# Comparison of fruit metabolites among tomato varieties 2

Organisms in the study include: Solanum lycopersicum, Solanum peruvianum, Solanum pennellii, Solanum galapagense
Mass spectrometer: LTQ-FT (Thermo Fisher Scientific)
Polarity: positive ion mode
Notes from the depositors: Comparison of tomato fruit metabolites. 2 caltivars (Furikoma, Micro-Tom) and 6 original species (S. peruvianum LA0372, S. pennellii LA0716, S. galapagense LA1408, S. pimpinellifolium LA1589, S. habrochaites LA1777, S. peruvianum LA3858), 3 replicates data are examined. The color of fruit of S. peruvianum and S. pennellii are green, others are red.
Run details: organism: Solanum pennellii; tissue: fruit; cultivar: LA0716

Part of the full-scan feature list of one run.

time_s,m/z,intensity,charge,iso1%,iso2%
2083,847.382,5.4e5,1,36,6
2083,831.411,3.1e5,1,29,6
2108,235.181,5.2e5,1,14,-
2112,609.284,4.7e5,1,33,7
2113,376.039,5.7e5,1,13,102
2113,235.181,5.3e5,1,14,-
2113,810.919,2.1e5,1,11,-
2117,782.573,2.9e5,1,46,11
2120,387.202,1.3e6,1,17,-
2120,422.240,2.9e5,1,10,-
2122,810.424,9.7e5,1,63,4
2122,847.381,3.5e5,-,-,-
2122,831.407,3.0e5,-,-,-
2126,809.425,4.9e6,1,44,13
2126,826.451,3.0e6,1,41,11
2126,387.203,1.6e6,1,20,-
2126,809.408,6.1e5,-,-,-
2126,847.388,4.4e5,-,-,-
2126,422.242,4.3e5,1,16,-
2126,303.146,2.2e5,1,8,-
2128,378.038,4.6e5,-,-,-
2128,831.414,4.4e5,1,33,7
2128,609.289,3.6e5,-,-,-
2132,235.181,4.8e5,1,13,-
2139,378.035,6.0e5,-,-,-
2145,235.181,5.5e5,1,11,-
2149,235.181,5.5e5,1,11,-
2154,235.181,5.2e5,-,-,-
2158,518.325,2.3e5,1,24,-
2164,235.181,5.7e5,1,13,1
2170,810.919,2.0e5,-,-,-
2176,378.035,5.7e5,1,14,-
2193,235.181,5.3e5,1,14,-
2197,378.035,5.7e5,-,-,-
2198,518.325,2.4e5,1,28,-
2206,315.087,1.0e6,1,14,-
2207,854.477,7.9e5,1,45,12
2207,401.218,3.3e5,1,18,-
2207,436.255,2.0e5,1,15,-
2213,235.181,5.4e5,-,-,-
